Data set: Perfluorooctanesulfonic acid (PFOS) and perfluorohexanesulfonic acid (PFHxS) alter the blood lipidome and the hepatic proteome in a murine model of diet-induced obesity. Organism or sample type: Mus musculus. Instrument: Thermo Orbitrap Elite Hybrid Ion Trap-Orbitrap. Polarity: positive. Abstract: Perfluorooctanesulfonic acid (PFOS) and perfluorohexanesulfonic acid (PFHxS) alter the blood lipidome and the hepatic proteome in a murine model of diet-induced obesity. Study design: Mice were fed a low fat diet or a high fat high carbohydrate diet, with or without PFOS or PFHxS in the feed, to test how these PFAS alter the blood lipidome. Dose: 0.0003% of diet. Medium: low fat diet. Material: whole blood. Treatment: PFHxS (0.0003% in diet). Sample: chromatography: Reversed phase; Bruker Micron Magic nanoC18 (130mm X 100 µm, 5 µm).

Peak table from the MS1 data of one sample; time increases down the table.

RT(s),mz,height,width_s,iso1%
2608,852.248,6.9e3,25,-
2608,1335.343,6.8e3,21,77
2608,734.568,6.8e3,25,52
2608,581.120,6.4e3,13,-
2608,640.088,6.4e3,13,-
2608,1095.256,6.3e3,17,-
2608,619.096,6.1e3,37,-
2608,461.950,6.0e3,33,-
2608,744.588,5.6e3,25,-
2608,433.046,5.5e3,36,-
2608,746.568,5.4e3,29,-
2608,768.153,5.3e3,25,-
2608,562.143,5.0e3,29,-
2608,634.649,4.6e3,25,-
2608,442.011,4.1e3,32,-
2608,1169.272,4.0e3,17,-
2608,414.057,3.6e3,33,-
2608,433.065,3.6e3,35,-
2608,641.068,3.5e3,21,-
2608,814.630,3.4e3,28,-
2608,1045.264,3.4e3,32,-
2608,1004.509,3.4e3,9,-
2608,565.565,3.2e3,54,-
2608,771.077,3.2e3,21,-
2608,519.101,3.1e3,33,-
2608,984.255,3.1e3,56,-
2608,355.495,3.1e3,25,-
2608,531.101,3.0e3,37,-
2608,355.511,3.0e3,9,-
2608,1097.256,2.9e3,24,-
2608,787.108,2.9e3,25,-
2608,355.538,2.8e3,21,-
2608,443.068,2.7e3,94,-
2608,597.133,2.7e3,31,-
2608,1083.256,2.6e3,88,-
2608,420.031,2.6e3,17,-
2608,754.174,2.5e3,71,-
2608,390.112,2.5e3,13,-
2608,428.391,2.4e3,43,-
2608,719.577,2.2e3,63,-
2608,1097.235,2.2e3,37,-
2608,361.067,2.1e3,33,-
2608,545.115,2.1e3,13,-
2608,829.171,2.1e3,31,-
2608,355.347,2.0e3,39,-
2608,354.711,1.9e3,29,-
2608,429.521,1.9e3,36,-
2612,803.159,2.1e3,79,-
2616,354.337,3.6e3,65,-
2616,453.218,3.0e3,25,-
2616,784.582,2.3e3,81,-
2616,354.754,1.9e3,112,-
2620,559.130,1.7e4,23,38
2620,766.155,1.3e4,25,72
2620,782.186,1.1e4,66,-
2620,603.156,7.1e3,33,41
2620,491.034,4.0e3,66,-
2620,915.191,2.6e3,45,-
2620,355.488,2.5e3,47,-
2620,1118.283,2.4e3,68,-
2620,632.188,2.3e3,31,-
2620,547.094,2.2e3,43,-
2620,859.183,2.1e3,30,-
2620,372.347,1.9e3,71,-
2620,429.644,1.8e3,47,-
2620,577.518,1.6e3,28,-
2620,428.560,1.6e3,39,-
2624,483.133,1.6e4,37,37
2624,453.141,1.0e4,20,-
2624,355.454,2.5e3,24,-
2624,429.600,1.7e3,20,-
2628,385.235,5.5e3,37,-
2628,355.430,3.2e3,41,-
2628,355.400,3.0e3,48,-
2628,354.609,2.5e3,48,-
2628,355.427,2.3e3,93,-
2628,355.560,2.3e3,80,-
2628,355.392,1.7e3,48,-
2628,355.607,1.7e3,34,-
2628,354.570,1.6e3,36,-
2628,444.104,1.4e3,34,-
2628,376.259,1.1e3,33,-
2632,355.334,2.4e3,96,-
2636,428.573,2.1e3,37,-
2636,476.039,1.6e3,34,-
2636,429.607,1.4e3,44,-
2636,429.561,1.4e3,31,-
2640,619.133,2.0e3,48,-
2643,355.484,3.8e3,17,-
2643,354.661,3.6e3,25,-
2643,552.020,3.6e3,44,-
2643,354.739,2.7e3,28,-
2643,420.031,2.1e3,14,-
2643,428.476,2.1e3,34,-
2643,401.342,1.9e3,28,-
2643,355.376,1.8e3,43,-
2643,1061.250,1.6e3,14,-
2643,605.154,1.5e3,49,-
2646,355.362,1.7e3,19,-
2646,354.583,1.7e3,28,-
2646,385.347,1.6e3,23,-
2652,859.164,3.7e3,33,-
2652,354.348,2.6e3,20,-
2652,355.341,2.3e3,48,-
2652,497.166,2.1e3,20,-
2652,861.162,1.7e3,28,-
2652,399.399,1.4e3,28,-
2656,397.274,1.1e4,22,-
2656,527.158,7.2e3,26,-
2656,354.714,2.3e3,41,-
2660,693.115,5.3e3,41,-
2660,355.501,3.6e3,28,-
2660,354.616,3.3e3,28,-
2660,355.527,2.9e3,81,-
2660,355.474,2.7e3,33,-
2660,354.629,2.4e3,44,-
2660,354.690,2.4e3,76,-
2660,354.638,2.3e3,40,-
2660,355.352,2.1e3,36,-
2660,354.565,2.0e3,27,-
2660,354.548,1.6e3,33,-
2665,417.040,1.4e4,33,-
2665,389.112,1.4e4,20,17
2665,375.077,7.9e3,33,-
2665,355.333,6.0e3,21,39
2665,354.675,4.6e3,33,-
2665,355.405,4.5e3,27,-
2665,355.532,4.4e3,27,-
2665,355.462,4.1e3,21,-
2665,354.612,3.6e3,35,-
2665,355.508,3.4e3,27,-
2665,355.587,3.3e3,23,-
2665,355.515,3.1e3,70,-
2665,355.478,2.9e3,105,-
2665,354.664,2.9e3,21,-
2665,354.766,2.9e3,26,-
2665,355.548,2.8e3,74,-
2665,354.683,2.6e3,23,-
2665,428.564,2.5e3,27,-
2665,354.558,2.5e3,21,-
2665,355.597,2.4e3,96,-
2665,354.792,2.1e3,40,-
2665,617.117,2.1e3,48,-
2665,355.386,1.6e3,26,-
2669,354.670,4.1e3,60,-
2669,355.415,3.8e3,21,-
2669,355.468,3.6e3,40,-
2669,354.727,3.4e3,64,-
2669,354.542,3.1e3,36,-
2669,355.489,2.2e3,33,-
2669,354.603,2.1e3,48,-
2669,355.610,2.0e3,23,-
2669,354.762,2.0e3,90,-
2676,582.102,3.2e3,31,-
2676,354.698,3.0e3,47,-
2676,444.104,1.9e3,24,-
2680,1072.305,1.7e4,16,-
2680,639.627,1.6e4,16,-
2680,1074.304,1.6e4,16,54
2680,1056.293,1.0e4,16,-
2680,1054.293,9.7e3,16,-
2680,365.266,8.9e3,16,-
2680,1146.323,6.4e3,16,-
2680,1148.323,6.3e3,16,-
2680,988.212,5.6e3,20,-
2680,528.158,3.1e3,38,-
2680,428.459,2.6e3,34,-
2680,647.183,1.9e3,16,-
2680,355.542,1.7e3,72,-
2684,429.520,1.9e3,28,-
2689,429.511,2.1e3,36,-
2692,429.739,2.6e3,28,-
2692,355.571,2.5e3,41,-
2692,428.685,2.2e3,50,-
2692,428.423,2.1e3,28,120
2699,428.476,3.6e3,44,-
2699,429.790,3.2e3,23,-
2699,859.182,3.2e3,22,-
2699,429.703,3.2e3,62,-
2699,384.042,2.7e3,97,-
2699,428.515,2.1e3,51,-
2699,372.347,2.0e3,26,-
2702,469.117,1.2e4,22,41
2702,383.044,4.5e3,56,-
2702,354.806,4.1e3,118,-
2702,354.346,3.4e3,64,-
2702,429.734,2.8e3,44,-
2702,429.493,2.5e3,31,-
2707,787.602,2.1e4,17,-
2707,593.596,1.6e4,17,44
2707,713.089,1.5e4,19,71
2707,374.102,1.3e4,31,-
2707,875.178,1.2e4,17,82
2707,778.210,1.1e4,25,61
2707,718.572,1.0e4,17,57
2707,729.139,1.0e4,19,-
2707,1333.343,1.0e4,23,-
2707,746.568,8.5e3,17,-
2707,908.236,8.4e3,69,-
2707,787.108,8.1e3,17,51
